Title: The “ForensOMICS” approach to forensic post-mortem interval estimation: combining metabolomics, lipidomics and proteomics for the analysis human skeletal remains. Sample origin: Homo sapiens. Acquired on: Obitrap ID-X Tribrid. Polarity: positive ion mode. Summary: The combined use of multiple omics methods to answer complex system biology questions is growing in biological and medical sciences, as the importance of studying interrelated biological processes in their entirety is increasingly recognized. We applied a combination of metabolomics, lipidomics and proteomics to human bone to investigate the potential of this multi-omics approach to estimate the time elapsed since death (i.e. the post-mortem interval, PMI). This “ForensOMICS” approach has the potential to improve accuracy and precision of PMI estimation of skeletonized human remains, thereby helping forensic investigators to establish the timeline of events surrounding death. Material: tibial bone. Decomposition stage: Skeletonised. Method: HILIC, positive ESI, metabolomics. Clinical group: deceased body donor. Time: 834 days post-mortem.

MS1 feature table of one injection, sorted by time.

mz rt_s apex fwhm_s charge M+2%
659.981 577 1.9e5 48 1 -
520.331 577 1.8e5 74 - -
645.464 577 1.6e5 26 1 -
549.414 577 1.6e5 44 2 -
667.477 577 1.5e5 21 - -
623.451 577 1.4e5 7 2 -
281.100 577 1.3e5 4 - -
579.285 577 1.1e5 3 - -
505.389 577 1.1e5 7 - -
535.399 577 9.1e4 9 - -
398.239 577 8.2e4 3 - -
585.334 577 6.7e4 3 - -
557.303 577 6.6e4 4 - -
857.597 577 6.3e4 4 - -
420.221 577 6.3e4 3 - -
625.292 577 6.2e4 2 - -
709.945 577 6.1e4 3 - -
808.440 577 6.1e4 4 1 -
420.884 577 5.7e4 18 - -
775.985 577 5.6e4 2 - -
592.417 577 4.9e4 3 - -
508.659 577 4.8e4 6 - -
230.197 578 1.2e5 5 - -
468.255 578 1.3e5 4 1 -
301.197 578 1.2e5 4 - -
115.086 578 8.0e4 5 - -
393.209 578 7.8e4 3 - -
557.913 578 6.8e4 19 - -
257.160 578 5.5e4 5 - -
173.092 579 2.5e5 4 - -
490.237 579 1.8e5 5 1 -
286.186 579 9.2e4 5 - -
279.142 579 9.2e4 5 - -
243.156 579 8.2e4 4 - -
412.218 579 7.8e4 5 - -
401.225 579 7.5e4 5 - -
385.219 579 7.1e4 5 - -
341.181 579 5.7e4 7 - -
397.219 579 1.9e5 5 1 -
419.201 580 2.6e5 5 1 -
